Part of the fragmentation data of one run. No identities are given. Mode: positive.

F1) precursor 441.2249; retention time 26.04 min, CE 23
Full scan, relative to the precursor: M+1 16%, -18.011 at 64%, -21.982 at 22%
53.039 → 355
65.090 → 457
231.026 → 402
235.229 → 391
241.218 → 427
286.336 → 420
350.176 → 399
441.224 → 9999

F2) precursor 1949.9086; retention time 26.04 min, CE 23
258.522 → 7695
454.124 → 7821
482.979 → 7616
723.644 → 9999
870.781 → 9843
1214.830 → 8983
1647.127 → 8647
1857.003 → 9081

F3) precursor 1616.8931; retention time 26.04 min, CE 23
177.057 → 9193
191.535 → 7402
253.941 → 8183
356.247 → 8886
605.019 → 8754
662.926 → 9599
691.865 → 9999
825.808 → 7817

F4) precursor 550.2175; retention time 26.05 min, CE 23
59.285 → 9848
79.069 → 9750
95.324 → 8974
102.504 → 9999
109.819 → 9716
111.575 → 9120
112.233 → 8417
121.350 → 8954
262.242 → 8813
351.497 → 9750

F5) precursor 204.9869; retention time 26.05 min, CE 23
88.084 → 803
88.978 → 1499
140.035 → 883
142.099 → 926
176.785 → 889
204.987 → 9999

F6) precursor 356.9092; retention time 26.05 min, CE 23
174.885 → 9552
213.983 → 9368
262.303 → 9999

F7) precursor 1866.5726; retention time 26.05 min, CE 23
154.862 → 7792
161.606 → 6850
162.477 → 6801
212.683 → 6298
219.391 → 6450
240.316 → 8241
268.599 → 6542
290.896 → 6454
290.917 → 6757
417.477 → 7382
452.039 → 7470
1549.895 → 9999
1595.669 → 7690

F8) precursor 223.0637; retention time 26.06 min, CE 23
50.055 → 1379
63.965 → 1378
81.947 → 1345
102.954 → 1422
146.133 → 1276
223.063 → 9999

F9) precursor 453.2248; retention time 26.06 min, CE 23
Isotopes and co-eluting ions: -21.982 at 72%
57.934 → 2754
73.087 → 2910
138.180 → 2568
150.121 → 2700
173.825 → 2751
181.230 → 2834
453.224 → 9999

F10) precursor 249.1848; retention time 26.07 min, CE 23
62.936 → 3039
88.978 → 3340
191.921 → 3647
249.185 → 9999

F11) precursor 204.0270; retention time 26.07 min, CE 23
60.934 → 1261
91.009 → 1267
147.175 → 1282
150.184 → 1229
204.027 → 9999

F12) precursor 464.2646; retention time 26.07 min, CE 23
99.911 → 5229
136.856 → 5610
156.038 → 4956
195.831 → 5497
202.066 → 9999
246.232 → 4689
246.889 → 4721
293.694 → 5673
326.833 → 5888
447.663 → 5649

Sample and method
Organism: Homo sapiens
MS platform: Thermo Orbitrap Exploris 240
Preparation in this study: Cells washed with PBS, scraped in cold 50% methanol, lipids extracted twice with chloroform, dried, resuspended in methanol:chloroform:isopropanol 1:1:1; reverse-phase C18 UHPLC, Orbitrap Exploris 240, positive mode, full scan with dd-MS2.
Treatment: HCMV infection (TB40/E-GFP)
Material: cultured fibroblast cells
Time: 48 hours post infection
Strain: HFF-hTERT fibroblasts
This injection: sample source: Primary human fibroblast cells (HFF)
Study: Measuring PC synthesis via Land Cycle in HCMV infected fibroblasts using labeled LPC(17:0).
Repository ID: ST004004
